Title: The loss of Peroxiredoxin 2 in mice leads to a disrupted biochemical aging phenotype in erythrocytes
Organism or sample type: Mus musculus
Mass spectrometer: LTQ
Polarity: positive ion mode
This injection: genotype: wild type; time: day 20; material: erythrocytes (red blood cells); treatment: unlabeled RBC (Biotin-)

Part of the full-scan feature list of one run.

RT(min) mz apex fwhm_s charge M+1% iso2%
0.64 734.6 4.9e4 3 1 26 -
0.64 749.6 4.3e4 3 - - -
0.64 934.4 4.1e4 2 - - -
0.64 918.4 4.1e4 2 1 45 -
0.64 800.5 4.0e4 2 - - -
0.64 706.7 3.9e4 3 - - -
0.64 816.5 3.9e4 3 1 60 -
0.64 614.0 3.8e4 3 - - -
0.64 292.9 3.6e4 3 - - -
0.64 528.6 3.2e4 3 - - -
0.64 707.7 3.1e4 3 - - -
0.64 824.7 2.9e4 2 - - -
0.64 740.5 2.8e4 2 - - -
0.64 678.5 2.6e4 3 - - -
0.64 696.5 2.5e4 2 - - -
0.64 718.5 2.3e4 4 - - -
0.64 554.5 2.2e4 3 1 52 -
0.64 722.5 2.1e4 2 - - -
0.64 724.6 2.0e4 2 - - -
0.64 820.7 1.9e4 3 1 31 -
0.64 725.5 1.8e4 3 - - -
0.64 774.6 1.7e4 3 - - -
0.64 566.7 1.7e4 4 - - -
0.64 756.4 1.6e4 2 - - -
0.64 910.5 1.6e4 3 - - -
0.64 898.4 1.6e4 3 - - -
0.64 848.5 1.6e4 3 - - -
0.64 542.4 1.2e4 3 - - -
0.64 739.5 1.2e4 2 - - -
0.64 762.5 1.1e4 2 - - -
0.64 803.6 1.0e4 1 - - -
0.64 211.2 7.7e4 4 - - -
0.64 580.5 7.3e4 3 1 46 -
0.64 512.7 7.3e4 2 - - -
0.64 716.5 7.0e4 3 1 18 -
0.64 582.7 5.5e4 4 - - -
0.64 616.7 5.3e4 4 1 20 17
0.64 596.6 4.4e4 2 1 59 -
0.64 852.5 3.7e4 3 - - -
0.64 748.2 3.7e4 3 - - -
